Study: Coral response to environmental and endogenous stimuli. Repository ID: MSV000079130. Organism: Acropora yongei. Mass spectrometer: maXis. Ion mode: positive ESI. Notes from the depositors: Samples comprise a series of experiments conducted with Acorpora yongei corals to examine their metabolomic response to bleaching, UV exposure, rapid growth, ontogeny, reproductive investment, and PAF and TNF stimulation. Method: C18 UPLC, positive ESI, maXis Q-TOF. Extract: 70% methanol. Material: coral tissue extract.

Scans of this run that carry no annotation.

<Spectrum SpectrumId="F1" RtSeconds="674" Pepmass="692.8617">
<Mz>158.9621 200.9511 216.9226 218.9202 218.9481 226.9519 228.9593 280.8970 284.9037 294.9200 317.1636 320.9531 336.9474 352.8951 354.8863 362.1729 362.9317 430.9172 474.2743 482.0772 527.2250 689.5121</Mz>
<intensity>15.1 24.1 27.9 27.9 17.7 100.0 19.2 15.1 24.1 13.7 18.3 14.0 17.2 14.8 16.9 17.2 17.7 15.4 16.9 17.2 15.7 16.3</intensity>
</Spectrum>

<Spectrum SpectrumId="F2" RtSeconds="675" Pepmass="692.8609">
<Mz>158.9701 186.0957 200.9515 216.9239 226.9515 227.0576 265.9640 268.9319 284.9087 285.9217 289.0734 294.9363 352.9074 354.8868 362.9189 381.2921 413.8665 420.8759 431.9345 653.1398 683.8257 689.5154</Mz>
<intensity>14.4 17.7 31.4 27.9 100.0 15.9 15.6 14.4 19.2 18.0 16.2 26.6 29.9 16.5 24.5 21.3 15.6 15.3 14.4 24.3 14.4 30.2</intensity>
</Spectrum>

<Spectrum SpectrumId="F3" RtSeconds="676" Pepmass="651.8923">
<Mz>107.9653 148.0983 158.9639 163.0500 200.9502 216.9291 218.9181 226.9503 242.9241 243.9449 243.9938 244.9833 251.1299 294.9389 310.9204 311.0011 343.8845 375.7843 397.2667 404.9329 485.1744 610.3427</Mz>
<intensity>15.8 11.8 24.3 11.5 12.5 12.5 13.0 100.0 21.8 31.1 12.0 11.5 13.3 16.8 13.5 16.5 11.3 12.0 12.5 12.0 12.5 15.3</intensity>
</Spectrum>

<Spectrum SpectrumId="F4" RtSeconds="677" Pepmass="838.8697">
<Mz>136.1086 158.9603 199.9886 200.9480 226.9516 294.9384 362.9254 363.0291 381.9171 386.2738 404.9282 411.8941 420.8728 423.1746 430.9172 498.9072 540.8885 566.8886 593.7855 609.1942 777.8514 803.1534</Mz>
<intensity>11.9 17.0 10.7 10.3 100.0 34.6 41.7 10.7 9.9 11.5 9.7 11.7 10.9 11.3 68.6 11.7 11.3 19.0 11.3 10.1 10.5 12.1</intensity>
</Spectrum>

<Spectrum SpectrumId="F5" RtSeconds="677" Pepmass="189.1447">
<Mz>106.8991 118.0507 119.0822 119.9743 120.9638 121.0886 132.0666 133.0886 134.0961 135.0959 135.1121 145.0867 148.1160 149.1204 150.1230 158.0925 159.0895 160.1113 172.1157 173.1139 174.1141 175.1352</Mz>
<intensity>5.3 10.5 21.5 8.2 8.6 10.4 10.9 7.4 100.0 6.6 5.5 10.5 12.3 49.8 9.4 10.9 11.7 8.2 8.8 11.3 23.2 8.6</intensity>
</Spectrum>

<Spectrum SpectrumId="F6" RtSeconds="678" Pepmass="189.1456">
<Mz>100.9547 106.0589 117.0707 132.0639 133.0882 134.0969 135.0955 144.0812 145.0838 148.1152 149.1187 149.1634 150.1177 156.1587 159.0972 160.1097 172.1148 174.1188 175.1151</Mz>
<intensity>5.8 15.1 13.4 9.0 11.7 72.6 15.1 11.9 9.9 10.9 100.0 3.9 13.4 4.9 13.1 31.1 9.9 13.8 14.1</intensity>
</Spectrum>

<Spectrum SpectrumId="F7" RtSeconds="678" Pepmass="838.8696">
<Mz>137.1155 158.9565 226.9538 228.9567 244.9770 294.9360 329.1975 343.0287 362.9271 364.9721 366.4260 367.0701 394.8807 420.8757 430.9122 431.9195 472.8868 498.8961 566.9275 625.8286 633.4892 634.8849</Mz>
<intensity>17.6 17.0 100.0 16.8 13.6 19.7 13.6 11.7 82.2 11.7 11.4 10.9 10.9 13.3 73.1 20.5 14.6 18.9 12.5 11.7 13.6 15.2</intensity>
</Spectrum>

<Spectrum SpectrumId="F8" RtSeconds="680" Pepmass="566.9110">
<Mz>90.9755 158.9638 159.9686 174.9326 200.9451 216.9192 226.9499 227.9671 228.9527 230.9202 236.2002 272.1187 276.9462 293.0955 294.9353 297.0405 310.9153 320.8652 362.9316 370.9256 431.2666 564.6337</Mz>
<intensity>8.1 54.9 8.2 5.8 4.4 8.9 100.0 7.2 4.7 6.0 5.2 4.1 5.3 4.2 11.1 4.7 5.8 4.9 5.8 4.9 4.1 6.6</intensity>
</Spectrum>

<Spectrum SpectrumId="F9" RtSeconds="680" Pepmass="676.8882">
<Mz>129.9902 135.0023 150.1194 200.9520 201.9535 210.1521 226.9468 243.9397 245.9424 265.1256 265.9605 268.9338 268.9697 270.9859 276.2412 334.9222 336.9262 379.9178 404.9051 408.0991 447.9188 472.8988</Mz>
<intensity>12.2 11.4 9.4 100.0 13.5 9.6 22.3 9.8 9.0 9.4 10.0 12.4 8.7 27.9 11.4 9.8 25.3 10.5 11.6 10.3 8.7 9.0</intensity>
</Spectrum>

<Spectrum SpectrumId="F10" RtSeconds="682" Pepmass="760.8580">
<Mz>134.9999 158.9610 216.9224 226.9520 285.9304 294.9309 295.9472 336.9201 352.8982 354.8983 420.8817 451.8824 469.2043 472.9060 475.1331 541.3704 550.8158 557.8713 558.8835 643.8364 757.3508 757.6005</Mz>
<intensity>18.3 18.3 30.4 100.0 19.6 32.3 19.0 28.1 20.3 33.3 35.3 16.7 18.0 27.1 17.3 21.2 17.0 27.4 16.3 17.0 19.6 16.7</intensity>
</Spectrum>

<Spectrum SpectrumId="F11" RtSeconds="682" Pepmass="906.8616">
<Mz>158.9680 226.9499 227.9489 242.9393 256.9644 284.9075 294.9308 307.2130 362.9253 364.9392 430.9108 431.9241 488.8644 494.8272 498.9011 566.8779 594.8373 634.8798 703.8716 773.5148 858.6085 904.6633</Mz>
<intensity>17.0 66.3 11.4 12.2 11.4 11.9 17.5 14.5 34.3 14.7 100.0 14.0 12.2 13.5 26.4 18.8 11.9 11.7 12.7 12.2 12.4 11.9</intensity>
</Spectrum>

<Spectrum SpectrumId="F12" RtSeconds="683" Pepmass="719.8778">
<Mz>200.9483 207.0960 216.9099 218.9223 226.9488 227.9535 232.8957 243.9391 273.0776 291.1763 310.9273 311.0058 313.9574 314.0632 352.8896 393.2921 430.9205 463.3761 493.3586 545.8610 556.8377 614.5590</Mz>
<intensity>17.5 15.5 16.7 16.1 100.0 16.7 15.8 20.1 14.1 17.8 14.7 24.7 14.4 14.1 14.4 16.1 45.1 16.1 19.5 14.7 15.5 14.1</intensity>
</Spectrum>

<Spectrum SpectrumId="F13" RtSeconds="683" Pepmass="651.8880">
<Mz>158.9648 174.9322 175.9471 226.9498 228.9521 238.9081 243.9399 258.8982 293.1970 310.9181 311.1322 311.9202 313.0201 319.1838 326.9027 379.9053 381.2253 394.8715 404.9122 421.8532 464.8253 518.9311</Mz>
<intensity>15.7 15.1 12.5 100.0 17.4 16.0 40.5 13.4 15.7 13.1 17.9 14.8 12.5 13.7 15.1 17.7 14.8 16.2 14.8 13.4 13.1 15.7</intensity>
</Spectrum>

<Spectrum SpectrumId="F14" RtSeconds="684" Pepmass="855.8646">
<Mz>158.9635 200.9478 226.9512 249.9377 294.9379 327.1552 362.9200 378.2901 380.8996 381.3036 382.2991 392.9367 430.9046 446.8947 447.9054 475.0029 515.8859 535.9476 566.8818 582.8755 631.8188 651.7787</Mz>
<intensity>25.4 35.4 100.0 23.8 27.9 26.2 26.2 25.4 22.9 23.3 23.8 24.6 58.3 24.6 51.3 22.9 23.3 26.2 28.8 43.3 22.5 25.0</intensity>
</Spectrum>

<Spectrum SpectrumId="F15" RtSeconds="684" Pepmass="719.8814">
<Mz>97.0631 158.9640 175.9553 176.9546 200.9479 226.9503 243.9403 244.9414 254.8922 310.9150 311.9222 343.0674 362.9207 378.0076 378.9113 379.9126 381.2725 423.8592 443.1172 472.9016 515.7588 614.7474</Mz>
<intensity>16.8 15.0 15.3 12.5 15.5 100.0 14.5 12.0 14.0 16.5 20.9 13.2 24.4 15.3 42.2 14.8 13.2 15.0 13.2 18.8 14.0 12.5</intensity>
</Spectrum>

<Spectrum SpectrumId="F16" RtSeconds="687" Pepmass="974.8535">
<Mz>135.0008 158.9641 226.9523 227.9540 228.9570 259.0957 270.9758 336.9221 362.9235 425.1125 430.9153 432.9085 433.2346 487.1099 498.9064 566.8953 634.8770 635.8665 655.2731 702.8614 704.8757 770.8943</Mz>
<intensity>15.6 61.8 100.0 16.2 19.3 14.7 15.0 20.2 26.0 15.3 67.9 16.8 15.0 17.1 42.8 28.7 33.6 17.4 15.3 24.8 15.0 19.9</intensity>
</Spectrum>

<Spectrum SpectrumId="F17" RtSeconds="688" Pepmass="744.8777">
<Mz>181.1255 200.9563 226.9527 238.0797 243.9499 268.9472 270.9720 295.0829 311.9244 336.9229 337.9266 401.9447 404.9098 406.9155 430.9058 472.8972 473.9213 474.9356 483.1813 540.8728 608.8713 742.6927</Mz>
<intensity>21.7 46.4 56.3 18.2 17.5 18.9 17.5 16.5 17.2 100.0 17.2 17.5 52.6 24.7 35.7 46.0 17.2 24.7 17.5 18.2 25.1 21.3</intensity>
</Spectrum>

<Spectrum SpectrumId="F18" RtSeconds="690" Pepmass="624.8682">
<Mz>116.1098 135.0032 148.9394 158.9621 192.1185 195.0981 216.9221 218.9177 226.9498 259.1715 275.0984 284.9078 285.0095 294.9285 322.9222 336.9257 352.9037 353.9066 362.9307 407.2640 485.2254 598.8265</Mz>
<intensity>16.1 16.6 13.0 28.0 13.6 16.3 51.0 18.0 100.0 15.2 13.6 16.1 16.9 13.9 16.3 23.3 30.5 13.3 15.2 13.3 16.3 14.7</intensity>
</Spectrum>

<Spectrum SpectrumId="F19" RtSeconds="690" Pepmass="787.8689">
<Mz>120.9872 158.9652 181.0849 226.9528 243.9427 244.9794 294.9400 311.9320 336.9168 343.2452 351.1138 362.9178 378.8293 378.9138 379.9136 429.3271 447.8977 464.8851 499.1728 598.8411 602.8413 608.9058</Mz>
<intensity>16.3 40.6 14.2 100.0 25.6 17.8 14.2 35.1 15.5 18.1 15.8 16.0 18.6 16.3 24.5 15.0 22.2 15.5 16.3 14.7 15.5 15.5</intensity>
</Spectrum>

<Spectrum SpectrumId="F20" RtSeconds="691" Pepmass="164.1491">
<Mz>91.0525 94.0612 105.0544 106.0657 107.0733 108.0785 117.0550 118.0678 119.0638 120.0790 121.0862 122.0972 129.9607 130.0651 132.0816 134.0951 135.1027 136.1061 146.0995 147.1018 148.1104 149.1195</Mz>
<intensity>3.0 2.6 2.9 7.8 4.3 3.1 3.1 5.0 3.2 11.3 8.5 3.2 2.7 4.0 4.0 47.7 100.0 5.6 3.1 4.1 22.7 13.4</intensity>
</Spectrum>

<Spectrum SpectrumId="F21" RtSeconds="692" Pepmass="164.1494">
<Mz>91.0548 94.0596 103.0530 107.0785 108.0747 118.0674 119.0695 120.0794 121.0885 123.0781 132.0568 133.0765 134.0957 135.1035 136.1074 145.0716 146.0946 147.1090 148.1101 149.1175 150.1212 162.1259</Mz>
<intensity>5.2 8.3 3.8 4.4 4.9 9.9 4.9 16.9 12.2 3.9 4.2 3.7 57.5 100.0 5.9 4.4 6.5 4.6 12.8 26.3 4.6 4.1</intensity>
</Spectrum>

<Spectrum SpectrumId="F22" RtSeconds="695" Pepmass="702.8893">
<Mz>121.0629 123.1212 158.9634 216.9189 226.9530 265.9564 270.9808 294.9407 362.9321 363.9398 365.1460 397.2338 399.2673 423.2134 430.9132 432.8687 462.8817 476.4327 583.9075 637.4573 667.5558 700.5857</Mz>
<intensity>6.3 7.9 18.0 12.0 100.0 9.6 7.1 33.4 17.1 5.9 7.2 7.6 6.1 6.5 14.5 6.8 7.2 6.3 7.5 6.8 8.6 6.1</intensity>
</Spectrum>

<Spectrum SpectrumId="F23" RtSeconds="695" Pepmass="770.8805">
<Mz>129.9895 158.9657 200.9504 226.9526 227.0142 227.9581 294.9110 294.9438 362.9285 363.9272 363.9680 364.9313 430.9189 431.9061 441.9423 497.3521 530.2200 566.8885 572.8419 587.4957 631.8920 698.8169</Mz>
<intensity>7.8 12.4 8.3 100.0 7.9 6.4 7.9 24.6 48.1 6.6 6.9 8.3 27.4 11.9 6.4 6.2 7.4 16.6 7.0 8.3 6.8 7.0</intensity>
</Spectrum>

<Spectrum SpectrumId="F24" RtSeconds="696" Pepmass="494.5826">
<Mz>136.1116 158.9627 216.9101 216.9306 226.2263 237.1491 239.0900 242.2918 250.1769 267.0637 267.1223 293.1535 295.9749 318.8934 349.1735 356.1323 357.1466 358.1520 365.2601 373.0144 380.3570 384.1819</Mz>
<intensity>100.0 59.3 53.5 54.6 63.9 44.2 45.3 80.2 51.2 62.8 48.8 50.0 41.9 66.2 66.2 39.5 57.0 54.6 59.3 41.9 38.4 69.8</intensity>
</Spectrum>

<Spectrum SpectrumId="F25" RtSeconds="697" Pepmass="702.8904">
<Mz>108.0589 158.9624 217.0386 226.9521 227.9555 228.9760 271.1505 291.8697 294.9413 298.8675 311.1816 362.9295 363.9317 364.9322 422.9177 430.9062 432.8884 439.1468 498.9101 561.1594 664.0060 699.9732</Mz>
<intensity>5.1 34.4 5.3 100.0 12.1 6.4 6.0 4.8 33.3 6.2 5.5 12.4 7.3 5.2 4.5 9.1 4.6 4.8 4.5 4.8 5.4 6.0</intensity>
</Spectrum>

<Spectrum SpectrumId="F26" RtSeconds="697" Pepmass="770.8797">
<Mz>90.9802 158.9634 176.9803 226.9547 227.9541 266.9786 294.9381 295.9315 317.2812 362.9292 363.9278 430.9131 432.9091 488.9056 498.9007 498.9154 501.0105 506.8764 532.8616 634.8807 718.8274 767.8281</Mz>
<intensity>17.5 56.3 13.3 100.0 18.3 20.3 63.2 12.8 13.3 97.5 15.3 46.4 12.1 12.1 18.3 29.4 13.3 13.6 12.6 18.3 12.3 13.8</intensity>
</Spectrum>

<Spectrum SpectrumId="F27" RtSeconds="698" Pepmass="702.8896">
<Mz>150.1273 158.9643 226.9514 227.9591 228.9566 243.0618 243.9406 269.1601 294.9426 295.9382 344.8849 360.1479 362.9252 373.2920 430.9119 431.9257 438.8773 443.2701 472.8864 569.8593 699.6426 700.4588</Mz>
<intensity>5.8 8.0 100.0 6.4 6.1 6.0 6.1 6.3 21.8 6.1 6.0 6.8 30.1 6.7 9.7 7.3 6.1 7.4 6.0 5.6 7.4 7.4</intensity>
</Spectrum>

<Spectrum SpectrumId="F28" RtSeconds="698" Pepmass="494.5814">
<Mz>123.0474 151.0676 158.9625 163.0701 166.0597 216.9259 231.0905 240.2742 242.2805 247.9136 271.8966 274.9736 281.1394 289.9094 291.1883 319.1538 337.8180 340.0089 359.2346 375.1977 428.8004 466.2452</Mz>
<intensity>62.3 52.2 60.9 68.1 69.5 100.0 68.1 56.5 91.3 52.2 56.5 92.7 49.3 88.4 94.2 58.0 98.6 47.8 65.2 78.2 59.4 58.0</intensity>
</Spectrum>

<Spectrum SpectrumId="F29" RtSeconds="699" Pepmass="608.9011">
<Mz>107.9628 129.9856 134.9979 150.9767 158.9665 200.9511 226.9484 230.9296 265.9561 268.9347 321.9642 336.9259 337.0895 337.9268 339.1205 404.9079 407.2557 433.2035 515.9044 525.8331 535.2761 571.4170</Mz>
<intensity>10.3 10.7 10.7 11.3 10.5 100.0 18.5 9.4 11.5 12.1 12.3 16.0 10.3 9.4 10.7 15.6 9.6 10.3 9.4 10.9 9.6 9.4</intensity>
</Spectrum>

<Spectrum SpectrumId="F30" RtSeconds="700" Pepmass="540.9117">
<Mz>110.1075 129.9881 134.9987 140.9564 158.9610 174.9460 200.9509 209.9043 226.9549 262.1402 265.9659 270.9789 272.2537 273.1278 294.1017 301.2677 336.9287 353.2274 404.3011 463.2364 538.9383 539.3835</Mz>
<intensity>12.5 18.0 13.6 13.1 16.1 15.3 100.0 12.5 11.7 12.0 12.0 13.1 16.3 17.4 13.1 14.7 12.3 12.0 12.5 11.2 11.4 13.6</intensity>
</Spectrum>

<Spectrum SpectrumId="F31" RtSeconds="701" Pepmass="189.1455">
<Mz>115.0486 117.0618 121.9700 132.0774 133.0879 134.0945 135.0943 144.0809 145.0883 147.0892 148.1060 149.1196 150.1232 151.1286 157.0724 158.0992 159.0962 160.1212 171.0877 172.1039 173.1056 174.1225</Mz>
<intensity>11.4 10.6 12.5 14.8 11.6 100.0 13.1 11.0 12.3 10.6 8.5 48.0 8.7 9.7 11.6 9.1 12.7 13.7 9.5 13.1 10.8 19.2</intensity>
</Spectrum>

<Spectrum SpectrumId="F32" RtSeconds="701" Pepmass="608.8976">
<Mz>158.9626 200.9522 201.9541 226.9521 264.9222 265.9532 268.0638 270.9651 277.1656 283.2620 296.9589 313.1872 323.1120 336.9252 381.1106 386.1820 430.9330 517.8734 542.4283 543.5134 591.4232 605.4050</Mz>
<intensity>10.5 100.0 7.3 37.5 7.7 7.7 7.3 10.9 10.9 8.6 8.4 10.7 9.5 10.7 7.7 7.9 7.9 8.8 11.4 9.3 8.0 10.0</intensity>
</Spectrum>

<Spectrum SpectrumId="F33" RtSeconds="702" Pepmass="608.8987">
<Mz>135.0032 136.0110 159.9721 174.9495 184.9790 200.9518 201.9492 226.9509 227.9509 270.9781 307.1424 310.9383 336.9303 344.2208 349.2049 365.1400 377.9173 404.8997 491.4506 508.4261 605.1183 606.3723</Mz>
<intensity>11.0 9.4 9.9 8.1 10.4 100.0 8.1 13.3 9.4 9.6 12.4 8.1 13.5 10.6 9.6 8.0 8.1 14.9 10.4 8.1 8.5 12.2</intensity>
</Spectrum>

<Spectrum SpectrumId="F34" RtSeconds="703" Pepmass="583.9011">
<Mz>107.9653 123.1227 142.9561 158.9636 161.0260 175.9539 190.9268 200.9532 226.9492 227.9494 240.8984 242.2811 242.9247 243.9430 244.9416 244.9992 264.9782 265.9705 311.9287 514.1636 518.4868 581.3148</Mz>
<intensity>57.3 14.6 13.6 31.6 11.1 12.4 16.4 31.0 100.0 12.4 14.2 12.1 18.3 47.1 13.3 11.8 29.7 18.0 13.0 17.7 14.2 12.1</intensity>
</Spectrum>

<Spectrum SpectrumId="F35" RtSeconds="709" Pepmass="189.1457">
<Mz>93.0692 110.0649 119.0719 120.0729 128.9636 132.0785 133.0914 134.0933 135.0936 136.0975 146.0884 148.1123 149.1177 150.1227 159.0942 160.1084 162.1371 172.0950 173.1164 174.1147 175.1326 187.1239</Mz>
<intensity>13.4 7.9 15.1 10.0 10.0 13.9 14.1 100.0 28.7 13.4 7.4 13.9 80.4 14.1 19.4 22.3 7.2 8.6 10.3 20.6 13.4 12.0</intensity>
</Spectrum>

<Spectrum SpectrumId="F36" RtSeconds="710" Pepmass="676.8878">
<Mz>158.9724 200.9454 216.9149 218.9921 226.9555 244.9213 265.9589 270.9717 336.9250 337.9206 401.9526 402.8069 402.9507 404.9132 406.9525 446.8678 469.9205 472.8928 498.8887 540.8819 634.8805 673.3872</Mz>
<intensity>14.3 21.1 14.9 17.7 18.9 16.3 25.1 24.9 100.0 22.9 17.4 14.3 14.6 38.9 26.3 16.6 24.3 61.7 18.3 20.3 15.1 16.3</intensity>
</Spectrum>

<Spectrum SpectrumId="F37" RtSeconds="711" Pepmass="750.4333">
<Mz>135.0025 200.9482 226.9495 243.1417 273.2133 275.9042 294.9397 331.2215 352.9038 408.7269 410.8540 412.8460 430.9062 481.0475 709.3765 710.3796 711.3743 712.1349 712.3911 713.3679 747.5748 748.6722</Mz>
<intensity>7.0 11.5 18.7 6.7 7.6 8.7 6.9 6.9 9.5 7.4 7.3 10.1 8.1 7.0 100.0 61.3 75.9 7.3 16.0 8.2 7.9 7.7</intensity>
</Spectrum>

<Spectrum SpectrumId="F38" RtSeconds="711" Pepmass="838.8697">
<Mz>158.9630 214.9571 226.9493 227.9549 294.9329 336.9360 362.9229 368.0607 430.9148 431.9079 434.2686 480.0179 489.9226 498.8992 499.8974 500.9447 519.8671 566.9003 573.8505 647.5341 700.8571 730.7582</Mz>
<intensity>37.9 12.3 50.4 22.5 24.2 9.7 58.3 11.9 100.0 18.9 10.4 9.9 9.7 30.0 13.0 11.5 10.6 10.4 12.1 12.8 11.2 12.3</intensity>
</Spectrum>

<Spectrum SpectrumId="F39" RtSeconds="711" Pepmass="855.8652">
<Mz>158.9591 200.9511 226.9520 243.9401 265.9626 284.1095 296.8967 310.9245 344.8580 362.9231 378.9178 382.3854 430.9031 447.1740 448.8970 465.2345 472.9093 498.8902 515.8784 527.3995 650.8807 686.5527</Mz>
<intensity>20.1 22.0 100.0 23.4 16.0 15.8 17.1 19.3 15.8 36.1 34.5 14.9 24.2 14.9 22.0 16.8 16.8 31.5 34.0 14.9 16.8 15.2</intensity>
</Spectrum>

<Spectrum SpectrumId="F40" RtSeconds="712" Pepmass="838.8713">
<Mz>200.9449 213.0322 221.1129 226.9502 226.9897 228.9553 243.0480 268.9302 294.9338 296.9920 326.8922 362.9258 363.9441 417.9102 430.9112 431.9247 445.0124 498.9046 566.8792 634.8886 671.6460 702.8536</Mz>
<intensity>10.2 10.2 9.4 75.5 12.0 10.6 9.4 11.2 31.9 9.8 9.4 85.4 15.3 10.0 100.0 19.3 13.9 46.4 19.3 17.7 14.7 12.2</intensity>
</Spectrum>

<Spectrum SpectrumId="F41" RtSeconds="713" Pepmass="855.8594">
<Mz>157.0269 158.9623 181.0897 226.9479 227.9416 242.9364 243.9367 294.9370 362.9130 362.9340 378.9222 379.9149 430.9050 446.9014 447.8885 447.9603 449.9000 512.8474 515.8985 515.9663 558.8688 745.8542</Mz>
<intensity>14.3 21.4 13.5 100.0 14.8 16.5 19.5 13.7 14.3 24.7 26.1 22.0 23.4 20.9 15.9 17.6 21.7 15.9 20.9 16.8 14.8 17.9</intensity>
</Spectrum>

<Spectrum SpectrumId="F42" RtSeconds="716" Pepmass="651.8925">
<Mz>90.9742 158.9625 175.9513 226.9517 227.9586 242.9301 242.9787 243.0222 243.9411 251.1272 252.9724 262.0676 262.1804 264.1950 267.1144 268.9390 362.9341 371.2541 378.3704 419.1881 425.7821 608.8156</Mz>
<intensity>12.1 33.8 14.7 100.0 21.4 12.6 14.7 16.0 37.1 14.2 11.9 13.7 12.4 17.8 12.4 13.9 13.1 14.2 13.9 15.0 13.7 13.4</intensity>
</Spectrum>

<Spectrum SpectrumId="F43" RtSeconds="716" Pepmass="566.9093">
<Mz>64.9886 90.9789 158.9621 159.9693 173.0610 200.9454 203.0895 226.9508 227.9497 249.9727 293.9720 294.9330 297.1642 298.1222 362.9206 366.9848 393.2491 413.2982 457.3228 506.3075 563.3439 564.3884</Mz>
<intensity>6.7 6.3 61.3 4.4 3.7 3.8 5.6 100.0 12.7 5.0 4.9 8.5 5.2 4.0 3.9 3.9 5.1 4.8 6.1 4.2 4.4 4.8</intensity>
</Spectrum>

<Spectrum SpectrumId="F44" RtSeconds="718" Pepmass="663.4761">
<Mz>132.9846 221.1137 226.9508 258.9123 280.9020 352.9286 371.8815 372.1693 392.9176 393.0207 394.9128 408.2166 425.1438 437.2312 495.2681 496.2772 551.3234 551.4526 552.3351 607.3918 608.3948 609.3992</Mz>
<intensity>10.8 11.8 34.4 11.2 9.6 9.8 10.4 11.0 11.6 12.4 9.6 9.4 11.6 9.8 46.4 10.6 88.2 12.4 32.6 100.0 26.2 10.2</intensity>
</Spectrum>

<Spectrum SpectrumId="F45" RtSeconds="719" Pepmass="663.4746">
<Mz>175.0782 190.9183 226.9456 243.9439 265.9733 295.1994 326.1965 327.0887 393.0138 404.9117 439.1919 495.2607 496.2647 497.2973 551.3260 551.4026 552.3263 607.3878 608.3896 645.5579 659.4973 661.4378</Mz>
<intensity>14.3 13.2 66.4 17.4 16.2 18.2 13.2 15.7 13.2 14.3 19.9 61.3 49.0 14.3 100.0 12.9 51.3 90.8 41.2 14.3 14.6 13.7</intensity>
</Spectrum>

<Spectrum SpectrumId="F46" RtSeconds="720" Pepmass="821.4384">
<Mz>157.0802 157.0977 158.9590 161.1039 174.9387 226.9409 270.9755 294.9500 305.0875 310.9119 348.2121 379.9273 411.0169 412.8427 413.9271 472.8998 503.8718 667.8440 685.4337 686.4330 687.4358 688.4442</Mz>
<intensity>15.3 18.4 14.4 17.5 14.7 20.1 14.4 13.3 14.4 14.7 16.9 18.9 15.8 15.0 18.4 14.7 15.8 15.8 85.6 100.0 41.0 13.8</intensity>
</Spectrum>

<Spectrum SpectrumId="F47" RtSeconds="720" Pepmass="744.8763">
<Mz>200.9515 226.9532 268.9418 270.7921 271.0410 294.9412 295.9521 325.2375 333.9593 336.9313 338.9751 344.8741 356.0283 362.9209 401.0717 401.9251 404.9131 405.9249 453.8668 589.8283 598.8624 685.4413</Mz>
<intensity>100.0 40.2 16.5 16.1 16.1 19.0 15.8 17.1 20.3 74.7 19.9 23.4 16.5 28.2 19.3 16.8 57.0 16.8 16.1 20.6 16.1 25.6</intensity>
</Spectrum>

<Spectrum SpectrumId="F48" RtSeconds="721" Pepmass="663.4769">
<Mz>121.1055 158.9602 226.9508 247.0458 329.9155 362.9296 394.8904 400.9550 430.9021 439.2115 440.2324 495.2625 495.3119 496.2714 551.3245 552.3335 553.3403 556.2860 607.3865 608.3943 649.4249 661.5157</Mz>
<intensity>10.1 18.2 16.7 11.0 10.1 16.9 11.8 12.1 10.1 14.4 13.9 68.9 19.9 35.3 100.0 41.7 10.4 9.9 44.0 24.5 9.7 10.8</intensity>
</Spectrum>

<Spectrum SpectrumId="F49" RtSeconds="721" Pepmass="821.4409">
<Mz>123.0758 129.9905 135.0049 156.1433 157.0943 158.9636 161.1104 216.9196 226.9517 265.9563 284.9154 311.9238 336.9399 420.8827 431.9041 489.8878 685.4272 686.4394 687.4465 688.4443 704.1650 732.8046</Mz>
<intensity>11.5 11.5 13.7 12.4 29.4 17.9 11.7 18.8 29.6 12.8 11.9 11.9 11.7 14.6 11.5 11.7 100.0 35.0 11.7 11.9 11.3 14.2</intensity>
</Spectrum>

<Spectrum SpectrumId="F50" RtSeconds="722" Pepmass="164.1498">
<Mz>91.0479 94.0635 104.0454 105.0506 106.0635 107.0726 107.0865 117.0587 118.0684 120.0791 121.0848 122.0844 134.0957 135.1028 136.1068 145.0740 146.0970 147.1069 148.1113 149.1182 149.1874 150.1174</Mz>
<intensity>3.7 4.4 4.4 4.4 7.0 4.2 4.9 6.0 4.6 22.6 14.4 4.9 67.3 100.0 14.8 3.6 4.1 4.7 18.5 20.7 4.4 3.7</intensity>
</Spectrum>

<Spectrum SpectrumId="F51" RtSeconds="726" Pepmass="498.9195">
<Mz>90.9770 151.0291 158.9651 159.9648 161.1525 162.9411 176.9693 181.0833 225.1729 226.9510 229.0056 229.9704 252.8712 255.1232 294.9402 295.9462 298.9288 311.1458 475.1674 495.5673 497.2256 497.2789</Mz>
<intensity>11.3 9.2 100.0 14.9 4.8 7.3 9.5 6.8 7.9 73.2 5.4 5.7 7.1 8.7 9.0 6.0 4.6 5.9 6.5 6.2 7.1 7.6</intensity>
</Spectrum>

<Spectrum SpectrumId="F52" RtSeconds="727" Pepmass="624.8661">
<Mz>129.9890 135.0011 158.9638 161.0212 200.9489 216.9241 217.9333 218.9185 226.9499 227.9539 245.0712 260.9671 284.9104 330.1705 336.9244 353.9033 354.8924 366.9057 370.0819 532.8926 622.3950 622.4495</Mz>
<intensity>18.8 19.8 27.0 13.6 39.0 74.4 14.3 16.2 100.0 16.6 19.5 14.6 14.9 15.3 16.2 15.6 14.3 16.9 16.2 19.5 14.9 14.3</intensity>
</Spectrum>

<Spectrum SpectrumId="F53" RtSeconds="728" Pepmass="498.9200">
<Mz>90.9750 158.9639 159.9724 160.9682 161.0155 197.0727 200.9496 226.9515 227.1093 228.9515 231.0552 239.0891 269.0666 293.1353 294.9448 308.1727 312.8720 381.1128 430.3655 495.5913 497.1682 497.2564</Mz>
<intensity>13.2 100.0 4.3 4.9 6.9 5.8 6.2 61.1 4.5 5.9 5.9 7.2 7.6 7.6 7.9 4.3 4.9 4.2 6.2 7.7 4.2 5.8</intensity>
</Spectrum>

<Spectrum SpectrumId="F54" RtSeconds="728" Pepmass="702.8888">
<Mz>90.9800 158.9652 161.0238 200.9525 226.9515 227.9543 271.0354 294.9383 295.9532 297.0155 299.0322 304.2722 360.3270 362.9290 362.9953 363.1963 363.9172 364.9266 366.0464 422.8965 430.9122 635.2358</Mz>
<intensity>7.5 20.6 6.7 9.8 100.0 16.1 7.1 22.9 6.1 7.0 6.9 6.1 7.9 35.2 10.1 8.1 6.4 7.1 7.3 7.4 12.5 7.0</intensity>
</Spectrum>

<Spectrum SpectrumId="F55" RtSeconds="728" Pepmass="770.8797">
<Mz>135.0012 158.9618 159.9624 184.0710 193.0920 200.9609 226.8694 226.9510 227.9520 294.9422 295.9497 352.9008 362.9268 394.8638 412.0116 420.8895 420.9221 430.9110 431.2082 498.9042 505.8680 566.9011</Mz>
<intensity>6.9 17.4 7.8 5.4 7.6 5.6 8.1 100.0 9.5 19.8 7.9 7.6 49.4 6.2 6.2 5.7 8.8 36.0 8.6 13.5 6.4 10.0</intensity>
</Spectrum>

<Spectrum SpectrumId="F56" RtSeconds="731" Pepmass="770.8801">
<Mz>180.1518 226.9520 252.1871 267.1557 284.9159 294.9348 296.2805 297.0312 323.9284 362.9282 379.9153 430.9171 431.9048 444.9433 473.1762 498.8989 500.9538 557.8699 572.8560 574.2429 683.6061 711.1174</Mz>
<intensity>7.2 100.0 5.2 5.2 4.7 28.9 5.7 5.2 5.7 31.4 4.9 27.2 5.3 5.0 5.0 9.8 5.5 4.8 5.7 5.8 5.3 5.7</intensity>
</Spectrum>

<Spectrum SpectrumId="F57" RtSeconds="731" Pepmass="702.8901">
<Mz>158.9658 190.9290 216.9274 226.9507 227.0692 227.9492 229.2426 243.9374 244.9679 277.1658 294.9378 362.9244 419.2151 430.9170 431.9539 432.3806 434.8962 478.8382 501.1855 524.8035 526.8206 587.8621</Mz>
<intensity>8.1 3.3 3.4 100.0 2.9 3.4 3.0 3.2 3.0 3.8 9.3 29.6 2.9 11.3 3.0 3.4 3.4 3.1 3.2 3.0 3.9 3.6</intensity>
</Spectrum>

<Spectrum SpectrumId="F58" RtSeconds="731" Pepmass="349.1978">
<Mz>110.0743 123.0804 141.9793 193.0800 195.0985 203.1013 216.0369 219.0149 221.0370 225.0226 232.0633 277.1360 283.0914 284.1707 287.3060 289.1169 290.1432 293.1339 322.9478 333.1920 347.1726</Mz>
<intensity>100.0 100.0 56.3 29.7 70.3 71.9 82.8 43.8 57.8 64.1 76.6 51.5 84.4 87.5 51.5 64.1 81.2 75.0 79.7 59.4 54.7</intensity>
</Spectrum>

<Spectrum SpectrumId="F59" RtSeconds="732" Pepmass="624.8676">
<Mz>200.1004 200.9506 202.9624 216.9232 217.1134 218.9194 226.9522 227.9596 229.9634 237.0704 265.9599 281.9365 284.9283 285.9986 286.9485 294.9344 362.9171 378.9151 421.8925 430.9045 472.8862 474.8618</Mz>
<intensity>14.4 100.0 22.0 68.1 18.8 47.3 38.6 29.1 17.2 23.3 18.2 16.6 29.1 14.4 14.4 16.0 14.4 17.2 16.6 14.4 18.5 19.8</intensity>
</Spectrum>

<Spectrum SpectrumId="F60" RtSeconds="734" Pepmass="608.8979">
<Mz>107.9719 132.9877 158.9571 159.9649 181.0888 200.9516 207.0696 226.9487 230.0581 265.9651 268.9608 270.9765 291.2270 296.1313 301.1491 336.9224 363.9363 408.2031 447.8973 463.2826 476.0358 498.3139</Mz>
<intensity>7.0 8.7 8.3 9.0 9.8 100.0 7.9 15.4 8.2 9.8 14.3 6.1 9.0 7.7 8.7 10.7 6.6 7.4 7.0 6.7 7.9 7.0</intensity>
</Spectrum>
